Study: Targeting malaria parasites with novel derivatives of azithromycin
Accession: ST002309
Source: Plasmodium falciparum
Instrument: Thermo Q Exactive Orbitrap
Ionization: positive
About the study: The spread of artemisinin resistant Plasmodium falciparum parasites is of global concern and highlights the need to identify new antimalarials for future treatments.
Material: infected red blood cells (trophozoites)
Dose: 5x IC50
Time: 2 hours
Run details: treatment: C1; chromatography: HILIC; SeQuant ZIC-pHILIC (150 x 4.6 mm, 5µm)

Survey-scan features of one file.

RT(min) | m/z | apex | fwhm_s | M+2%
7.71 | 499.828 | 3.1e4 | 10 | -
7.72 | 317.172 | 6.0e4 | 19 | -
7.72 | 200.139 | 6.0e4 | 11 | -
7.72 | 130.966 | 4.8e4 | 23 | -
7.72 | 227.144 | 4.8e4 | 13 | -
7.72 | 165.055 | 4.3e4 | 11 | -
7.72 | 814.686 | 4.2e4 | 31 | -
7.72 | 475.874 | 3.8e4 | 15 | -
7.72 | 735.573 | 3.5e4 | 7 | -
7.72 | 305.303 | 3.3e4 | 5 | -
7.74 | 280.162 | 4.2e4 | 11 | -
7.74 | 969.775 | 3.1e4 | 25 | -
7.76 | 780.803 | 4.2e4 | 13 | -
7.76 | 277.179 | 3.6e4 | 10 | -
7.76 | 1158.725 | 3.5e4 | 8 | -
7.76 | 528.856 | 3.1e4 | 13 | -
7.76 | 401.247 | 2.8e4 | 11 | -
7.77 | 601.848 | 7.9e4 | 20 | -
7.77 | 874.302 | 4.4e4 | 9 | -
7.77 | 885.293 | 4.0e4 | 15 | -
7.77 | 1189.723 | 3.4e4 | 33 | -
7.77 | 177.091 | 3.1e4 | 9 | -
7.79 | 189.123 | 1.6e5 | 38 | -
7.79 | 304.300 | 1.3e5 | 30 | -
7.79 | 801.311 | 5.2e4 | 12 | -
7.79 | 349.265 | 4.0e4 | 7 | -
7.79 | 106.086 | 3.9e4 | 9 | -
7.79 | 185.042 | 3.7e4 | 13 | -
7.79 | 176.128 | 3.3e4 | 22 | -
7.79 | 190.087 | 3.1e4 | 8 | -
7.79 | 116.107 | 3.0e4 | 9 | -
7.80 | 706.338 | 4.4e4 | 5 | -
7.80 | 1011.270 | 3.7e4 | 12 | -
7.80 | 790.623 | 3.4e4 | 16 | -
7.80 | 633.348 | 3.2e4 | 12 | -
7.80 | 312.217 | 3.0e4 | 20 | -
7.82 | 990.756 | 5.7e4 | 21 | -
7.82 | 156.063 | 4.5e4 | 7 | -
7.82 | 592.801 | 4.0e4 | 10 | -
7.82 | 1074.738 | 3.7e4 | 15 | -
7.82 | 1200.716 | 3.6e4 | 7 | -
7.82 | 178.123 | 2.9e4 | 5 | -
7.82 | 1167.736 | 2.8e4 | 12 | -
7.84 | 1178.731 | 5.9e4 | 4 | -
7.84 | 140.070 | 3.3e4 | 7 | -
7.85 | 1083.757 | 4.8e4 | 18 | -
7.85 | 163.133 | 3.2e4 | 7 | -
7.85 | 432.368 | 2.9e4 | 18 | -
7.85 | 675.338 | 2.9e4 | 13 | -
7.87 | 283.140 | 4.5e4 | 13 | -
7.87 | 435.855 | 3.1e4 | 9 | -
7.87 | 172.097 | 2.7e4 | 21 | -
7.87 | 246.133 | 2.4e4 | 10 | -
7.87 | 158.081 | 2.3e4 | 19 | -
7.88 | 168.066 | 4.6e4 | 9 | -
7.88 | 310.140 | 4.1e4 | 13 | -
7.88 | 958.784 | 3.1e4 | 11 | -
7.90 | 612.837 | 4.9e4 | 5 | -
7.90 | 969.274 | 3.4e4 | 6 | -
7.90 | 453.448 | 2.8e4 | 9 | -
7.92 | 1105.738 | 5.1e4 | 16 | -
7.92 | 927.285 | 4.2e4 | 18 | -
7.92 | 401.247 | 3.4e4 | 9 | -
7.92 | 1242.707 | 3.1e4 | 11 | -
7.93 | 466.842 | 6.0e4 | 5 | -
7.93 | 885.797 | 5.8e4 | 11 | -
7.93 | 676.810 | 5.0e4 | 15 | -
7.93 | 231.185 | 4.5e4 | 15 | -
7.93 | 218.111 | 3.8e4 | 28 | -
7.93 | 213.178 | 3.3e4 | 5 | -
7.93 | 623.829 | 3.3e4 | 18 | -
7.95 | 696.819 | 4.0e4 | 14 | -
7.97 | 332.258 | 3.4e4 | 7 | -
7.97 | 539.847 | 3.3e4 | 7 | -
7.97 | 277.180 | 2.9e4 | 14 | -
7.98 | 1220.722 | 6.1e4 | 22 | -
7.98 | 241.155 | 4.0e4 | 6 | -
7.98 | 270.164 | 3.6e4 | 16 | -
7.98 | 224.100 | 2.6e4 | 9 | -
8.00 | 158.154 | 7.6e4 | 160 | -
8.00 | 1094.749 | 6.7e4 | 17 | -
8.00 | 592.802 | 4.9e4 | 8 | -
8.00 | 832.312 | 4.7e4 | 5 | -
8.00 | 173.165 | 4.5e4 | 18 | -
8.00 | 948.769 | 3.9e4 | 5 | -
8.00 | 1158.720 | 3.1e4 | 12 | -
8.00 | 614.809 | 2.9e4 | 20 | -
8.01 | 145.097 | 3.9e4 | 8 | -
8.01 | 1125.746 | 3.4e4 | 20 | -
8.01 | 340.803 | 3.1e4 | 10 | -
8.03 | 183.065 | 4.8e4 | 7 | -
8.03 | 340.294 | 4.3e4 | 13 | -
8.05 | 400.244 | 1.1e5 | 120 | -
8.05 | 276.196 | 7.7e4 | 106 | -
8.05 | 250.188 | 3.7e4 | 7 | -
8.05 | 527.885 | 3.2e4 | 7 | -
8.05 | 131.118 | 2.4e4 | 10 | -
8.06 | 803.080 | 4.5e4 | 6 | -
8.06 | 717.331 | 3.6e4 | 8 | -
8.08 | 622.356 | 5.1e4 | 6 | -
8.08 | 212.061 | 4.6e4 | 8 | -
8.08 | 738.622 | 4.5e4 | 12 | -
8.08 | 790.320 | 4.4e4 | 17 | -
8.08 | 412.796 | 3.7e4 | 8 | -
8.08 | 365.206 | 3.6e4 | 14 | -
8.09 | 340.189 | 8.2e4 | 8 | -
8.09 | 272.233 | 6.1e4 | 20 | -
8.09 | 227.137 | 6.1e4 | 8 | -
8.09 | 497.338 | 4.8e4 | 13 | -
8.09 | 236.073 | 4.8e4 | 21 | -
8.09 | 340.315 | 4.5e4 | 24 | -
8.09 | 517.867 | 4.2e4 | 6 | -
8.09 | 205.086 | 3.9e4 | 13 | -
8.09 | 150.027 | 3.9e4 | 17 | -
8.09 | 227.206 | 3.8e4 | 7 | -
8.09 | 657.098 | 3.7e4 | 8 | -
8.09 | 394.161 | 3.3e4 | 12 | -
8.11 | 114.091 | 5.9e4 | 5 | -
8.11 | 615.507 | 5.2e4 | 6 | -
8.11 | 845.069 | 4.2e4 | 7 | -
8.11 | 456.160 | 3.7e4 | 5 | -
8.11 | 145.142 | 3.3e4 | 9 | -
8.11 | 500.125 | 3.0e4 | 5 | -
8.11 | 326.280 | 2.9e4 | 15 | -
8.13 | 677.378 | 8.3e4 | 12 | -
8.13 | 719.097 | 4.6e4 | 7 | -
8.13 | 772.079 | 4.4e4 | 7 | -
8.13 | 383.169 | 4.3e4 | 11 | -
8.13 | 782.566 | 3.6e4 | 17 | -
8.14 | 413.791 | 7.3e4 | 12 | -
8.14 | 340.342 | 5.3e4 | 7 | -
8.14 | 856.061 | 5.0e4 | 6 | -
8.14 | 436.152 | 4.7e4 | 12 | -
8.14 | 593.125 | 4.5e4 | 8 | -
8.14 | 453.468 | 4.1e4 | 8 | -
8.14 | 743.350 | 3.7e4 | 9 | -
8.14 | 212.135 | 3.5e4 | 9 | -
8.14 | 392.287 | 3.1e4 | 16 | -
8.16 | 659.367 | 9.3e4 | 14 | -
8.16 | 235.080 | 8.1e4 | 16 | -
8.16 | 509.142 | 4.6e4 | 7 | -
8.16 | 635.116 | 4.5e4 | 10 | -
8.16 | 1083.754 | 3.7e4 | 6 | -
8.17 | 330.188 | 1.5e5 | 7 | -
8.17 | 281.189 | 1.3e5 | 17 | -
8.17 | 372.178 | 7.3e4 | 5 | -
8.17 | 195.065 | 5.7e4 | 40 | -
8.17 | 805.349 | 5.5e4 | 9 | -
8.17 | 290.195 | 5.5e4 | 12 | -
8.17 | 319.196 | 5.4e4 | 9 | -
8.17 | 188.032 | 5.3e4 | 4 | -
8.17 | 212.074 | 5.1e4 | 26 | -
8.17 | 489.135 | 4.7e4 | 13 | -
8.17 | 290.697 | 4.7e4 | 5 | -
8.17 | 350.184 | 4.5e4 | 10 | -
8.17 | 940.045 | 4.2e4 | 7 | -
8.17 | 503.343 | 3.7e4 | 10 | -
8.19 | 721.368 | 1.1e5 | 13 | -
8.19 | 227.128 | 4.4e4 | 8 | -
8.19 | 352.754 | 3.9e4 | 6 | -
8.19 | 414.170 | 3.3e4 | 13 | -
8.19 | 575.246 | 3.1e4 | 13 | -
8.19 | 622.859 | 3.1e4 | 15 | -
8.21 | 403.197 | 8.6e4 | 21 | -
8.21 | 532.259 | 7.7e4 | 7 | -
8.21 | 172.116 | 3.9e4 | 5 | -
8.21 | 401.247 | 2.8e4 | 13 | -
8.24 | 251.186 | 3.8e4 | 13 | -
8.24 | 227.156 | 3.4e4 | 5 | -
8.25 | 257.151 | 4.4e4 | 18 | -
8.27 | 151.032 | 3.3e4 | 12 | -
8.27 | 249.674 | 3.2e4 | 12 | -
8.27 | 340.424 | 2.7e4 | 16 | -
8.27 | 782.567 | 2.7e4 | 11 | -
8.27 | 310.243 | 2.5e4 | 17 | -
8.29 | 340.338 | 5.2e4 | 6 | -
8.29 | 340.192 | 5.2e4 | 5 | -
8.29 | 227.218 | 4.7e4 | 5 | -
8.29 | 748.333 | 3.8e4 | 7 | -
8.29 | 498.402 | 3.5e4 | 44 | -
8.30 | 88.076 | 4.1e4 | 5 | -
8.30 | 340.294 | 4.1e4 | 12 | -
8.30 | 633.346 | 3.1e4 | 18 | -
8.32 | 260.160 | 5.3e4 | 12 | -
8.32 | 433.249 | 4.3e4 | 11 | -
8.32 | 236.180 | 3.4e4 | 21 | -
8.32 | 174.113 | 3.2e4 | 7 | -
8.32 | 568.873 | 2.7e4 | 8 | -
8.33 | 969.271 | 4.5e4 | 5 | -
8.33 | 927.286 | 4.3e4 | 18 | -
8.35 | 654.829 | 1.3e5 | 114 | -
8.35 | 915.795 | 9.2e4 | 78 | -
8.35 | 706.339 | 5.5e4 | 10 | -
8.35 | 622.357 | 4.9e4 | 7 | -
8.37 | 1095.747 | 3.3e4 | 12 | -
8.37 | 174.149 | 2.3e4 | 19 | -
8.38 | 304.248 | 3.2e4 | 5 | -
8.38 | 665.819 | 3.1e4 | 31 | -
8.40 | 895.784 | 7.7e4 | 87 | -
8.40 | 244.264 | 6.6e4 | 38 | -
8.40 | 927.782 | 3.8e4 | 6 | -
8.40 | 212.033 | 3.2e4 | 6 | -
8.40 | 392.287 | 3.0e4 | 14 | -
8.41 | 765.366 | 3.3e4 | 13 | -
8.43 | 790.321 | 5.0e4 | 14 | -
8.43 | 1000.276 | 3.7e4 | 6 | -
8.43 | 748.831 | 3.5e4 | 3 | -
8.43 | 314.281 | 3.1e4 | 38 | -
8.45 | 685.830 | 9.7e4 | 102 | -
8.45 | 326.280 | 2.9e4 | 6 | -
8.46 | 502.676 | 9.7e4 | 29 | -
8.46 | 847.473 | 3.8e4 | 11 | -
8.46 | 832.812 | 3.5e4 | 17 | -
8.46 | 1095.248 | 3.4e4 | 18 | -
8.46 | 1200.717 | 3.2e4 | 11 | -
8.48 | 592.802 | 5.9e4 | 10 | -
8.48 | 1242.701 | 4.1e4 | 7 | -
8.48 | 698.791 | 3.6e4 | 21 | -
8.48 | 1158.722 | 3.5e4 | 7 | -
8.49 | 946.793 | 9.0e4 | 113 | -
8.49 | 1178.731 | 7.9e4 | 7 | -
8.49 | 227.133 | 5.5e4 | 6 | -
8.49 | 148.039 | 5.4e4 | 37 | -
8.49 | 452.359 | 5.0e4 | 6 | -
8.49 | 340.326 | 4.8e4 | 6 | -
8.49 | 220.118 | 4.7e4 | 11 | -
8.49 | 453.447 | 3.8e4 | 6 | -
8.49 | 167.053 | 3.0e4 | 14 | -
8.51 | 778.829 | 1.4e5 | 173 | -
8.51 | 287.117 | 8.1e4 | 24 | -
8.51 | 1074.736 | 5.3e4 | 8 | -
8.51 | 1032.752 | 5.0e4 | 29 | -
8.51 | 398.885 | 3.1e4 | 6 | -
8.51 | 528.856 | 3.0e4 | 22 | -
8.51 | 132.102 | 3.0e4 | 10 | -
8.51 | 844.774 | 2.8e4 | 6 | -
8.53 | 590.856 | 9.8e4 | 77 | -
8.53 | 268.104 | 7.4e4 | 15 | -
8.53 | 185.042 | 4.7e4 | 5 | -
8.53 | 128.071 | 3.8e4 | 14 | -
8.53 | 1116.733 | 3.7e4 | 16 | -
8.54 | 592.832 | 4.8e4 | 12 | -
8.54 | 357.283 | 4.1e4 | 7 | -
8.54 | 969.777 | 3.8e4 | 5 | -
8.54 | 177.055 | 3.7e4 | 12 | -
8.54 | 224.100 | 3.2e4 | 22 | -
8.54 | 644.339 | 2.8e4 | 7 | -
8.54 | 1011.769 | 2.8e4 | 16 | -
8.54 | 142.122 | 2.6e4 | 9 | -
8.56 | 1209.730 | 4.0e4 | 9 | -
8.56 | 464.836 | 2.9e4 | 10 | -
8.58 | 466.843 | 5.5e4 | 12 | -
8.58 | 250.188 | 4.2e4 | 17 | -
8.58 | 759.821 | 3.6e4 | 4 | -
8.58 | 453.428 | 3.4e4 | 9 | -
8.58 | 623.830 | 2.8e4 | 10 | -
8.59 | 926.786 | 1.6e5 | 100 | -
8.59 | 239.128 | 4.5e4 | 35 | -
8.59 | 782.773 | 4.1e4 | 4 | -
8.59 | 453.893 | 3.1e4 | 10 | -
8.59 | 1032.091 | 3.0e4 | 12 | -
8.61 | 568.874 | 2.3e4 | 14 | -
8.62 | 118.086 | 1.3e5 | 81 | -
8.62 | 350.218 | 1.0e5 | 17 | -
8.62 | 990.754 | 7.0e4 | 12 | -
8.62 | 212.033 | 4.8e4 | 11 | -
8.62 | 592.802 | 4.8e4 | 7 | -
8.62 | 885.795 | 4.6e4 | 14 | -
8.62 | 235.689 | 3.0e4 | 9 | -
8.64 | 216.142 | 6.4e4 | 21 | -
8.64 | 495.883 | 5.4e4 | 19 | -
8.64 | 342.265 | 5.0e4 | 21 | -
8.64 | 475.874 | 4.7e4 | 7 | -
8.64 | 748.329 | 4.7e4 | 13 | -
8.64 | 256.059 | 4.3e4 | 28 | -
8.64 | 177.091 | 3.7e4 | 13 | -
8.64 | 1167.739 | 3.4e4 | 12 | -
8.64 | 312.217 | 3.3e4 | 5 | -
8.66 | 1136.742 | 1.1e5 | 92 | -
8.66 | 601.847 | 8.7e4 | 54 | -
8.66 | 1030.777 | 8.6e4 | 147 | -
8.66 | 506.874 | 7.0e4 | 27 | -
8.66 | 332.257 | 4.6e4 | 6 | -
8.66 | 1053.760 | 3.9e4 | 29 | -
8.66 | 1042.266 | 3.1e4 | 17 | -
8.66 | 976.102 | 2.8e4 | 10 | -
8.67 | 212.130 | 6.2e4 | 4 | -
8.67 | 128.971 | 3.0e4 | 8 | -
8.67 | 444.874 | 2.9e4 | 13 | -
8.69 | 801.313 | 4.9e4 | 21 | -
8.69 | 340.294 | 4.5e4 | 4 | -
8.69 | 266.147 | 2.8e4 | 12 | -
8.70 | 999.777 | 9.1e4 | 123 | -
8.70 | 171.149 | 5.7e4 | 94 | -
8.70 | 958.284 | 4.8e4 | 14 | -
8.70 | 707.811 | 3.3e4 | 21 | -
8.70 | 398.884 | 2.9e4 | 39 | -
8.72 | 789.820 | 1.6e5 | 100 | -
8.72 | 503.011 | 8.1e4 | 10 | -
8.72 | 344.164 | 3.2e4 | 16 | -
8.72 | 213.178 | 3.2e4 | 9 | -
8.72 | 367.280 | 2.8e4 | 12 | -
8.74 | 979.765 | 7.3e4 | 32 | -
8.74 | 217.180 | 3.9e4 | 5 | -
8.74 | 1137.739 | 3.5e4 | 12 | -
8.74 | 251.164 | 3.2e4 | 7 | -
8.75 | 392.287 | 3.4e4 | 13 | -
8.75 | 230.247 | 3.0e4 | 8 | -
8.77 | 343.161 | 1.6e5 | 15 | -
8.77 | 539.848 | 4.0e4 | 14 | -
8.78 | 1083.756 | 6.2e4 | 11 | -
8.78 | 738.625 | 4.9e4 | 5 | -
8.78 | 633.850 | 3.9e4 | 16 | -
8.78 | 503.343 | 3.6e4 | 10 | -
8.78 | 622.356 | 2.6e4 | 17 | -
8.78 | 243.206 | 2.5e4 | 33 | -
8.78 | 340.094 | 2.4e4 | 20 | -
8.78 | 167.034 | 2.3e4 | 40 | -
8.80 | 579.865 | 1.5e5 | 77 | -
8.80 | 559.856 | 7.0e4 | 9 | -
8.80 | 413.791 | 6.5e4 | 17 | -
8.80 | 1262.712 | 4.9e4 | 17 | -
8.80 | 664.348 | 4.2e4 | 8 | -
8.80 | 1053.259 | 3.5e4 | 25 | -
8.80 | 1273.700 | 3.4e4 | 8 | -
8.80 | 1095.403 | 3.1e4 | 9 | -
8.82 | 747.830 | 1.5e5 | 101 | -
8.82 | 309.164 | 9.7e4 | 19 | -
8.82 | 843.804 | 5.0e4 | 7 | -
8.82 | 875.774 | 4.1e4 | 6 | -
8.82 | 1231.712 | 3.5e4 | 16 | -
8.82 | 706.839 | 2.8e4 | 31 | -
8.82 | 955.434 | 2.8e4 | 8 | -
8.82 | 600.402 | 2.6e4 | 5 | -
8.83 | 621.856 | 1.4e5 | 101 | -
8.83 | 811.802 | 8.4e4 | 27 | -
8.83 | 864.786 | 5.5e4 | 10 | -
8.83 | 340.204 | 4.8e4 | 25 | -
8.83 | 517.866 | 4.2e4 | 16 | -
8.83 | 1116.737 | 3.6e4 | 18 | -
8.83 | 580.367 | 3.6e4 | 17 | -
8.83 | 277.179 | 3.4e4 | 5 | -
8.83 | 1001.752 | 2.4e4 | 10 | -
8.85 | 132.066 | 6.1e4 | 11 | -
8.85 | 393.864 | 5.8e4 | 10 | -
8.85 | 227.145 | 3.0e4 | 10 | -
8.85 | 227.130 | 2.6e4 | 4 | -
8.87 | 112.087 | 1.1e5 | 87 | -
8.87 | 280.162 | 3.4e4 | 19 | -
8.87 | 1179.729 | 2.7e4 | 19 | -
8.87 | 172.097 | 2.4e4 | 42 | -
8.87 | 497.856 | 2.3e4 | 9 | -
8.87 | 636.793 | 2.3e4 | 19 | -
8.88 | 674.837 | 1.5e5 | 118 | -
8.88 | 873.802 | 1.3e5 | 107 | -
8.88 | 717.331 | 4.6e4 | 16 | -
8.88 | 475.874 | 4.2e4 | 10 | -
8.88 | 170.140 | 3.3e4 | 16 | -
8.88 | 527.885 | 3.0e4 | 13 | -
8.88 | 453.893 | 2.7e4 | 10 | -
8.90 | 1074.737 | 4.9e4 | 26 | -
8.90 | 675.339 | 4.5e4 | 11 | -
8.90 | 770.309 | 3.8e4 | 18 | -
8.90 | 130.050 | 3.4e4 | 5 | -
8.90 | 528.856 | 3.2e4 | 5 | -
8.91 | 151.032 | 4.3e4 | 5 | -
8.93 | 413.859 | 1.2e5 | 92 | -
8.93 | 424.864 | 9.9e4 | 129 | -
8.93 | 501.267 | 6.0e4 | 18 | -
8.93 | 1011.269 | 4.5e4 | 13 | -
8.93 | 896.284 | 3.1e4 | 9 | -
8.93 | 976.104 | 3.0e4 | 11 | -
8.95 | 643.839 | 9.9e4 | 45 | -
8.95 | 832.312 | 4.8e4 | 25 | -
8.95 | 130.966 | 4.0e4 | 30 | -
8.95 | 250.161 | 2.6e4 | 8 | -
8.95 | 193.143 | 2.4e4 | 20 | -
8.95 | 854.295 | 2.3e4 | 8 | -
8.96 | 676.811 | 6.3e4 | 7 | -
8.96 | 1001.749 | 3.3e4 | 8 | -
8.98 | 696.819 | 5.5e4 | 10 | -
8.98 | 342.265 | 4.2e4 | 31 | -
8.98 | 227.156 | 3.6e4 | 27 | -
8.98 | 98.071 | 2.9e4 | 7 | -
8.99 | 502.675 | 9.0e4 | 6 | -
8.99 | 195.122 | 7.6e4 | 69 | -
8.99 | 161.096 | 6.8e4 | 35 | -
8.99 | 317.172 | 6.3e4 | 27 | -
8.99 | 159.149 | 5.8e4 | 22 | -
8.99 | 199.170 | 5.5e4 | 17 | -
8.99 | 251.164 | 4.4e4 | 7 | -
8.99 | 1167.742 | 4.3e4 | 9 | -
8.99 | 717.831 | 4.2e4 | 27 | -
8.99 | 1012.739 | 3.8e4 | 11 | -
8.99 | 791.792 | 3.4e4 | 16 | -
8.99 | 833.786 | 3.3e4 | 8 | -
8.99 | 278.117 | 3.1e4 | 17 | -
8.99 | 1032.091 | 3.1e4 | 12 | -
8.99 | 503.343 | 3.0e4 | 10 | -
9.01 | 1178.732 | 6.9e4 | 16 | -
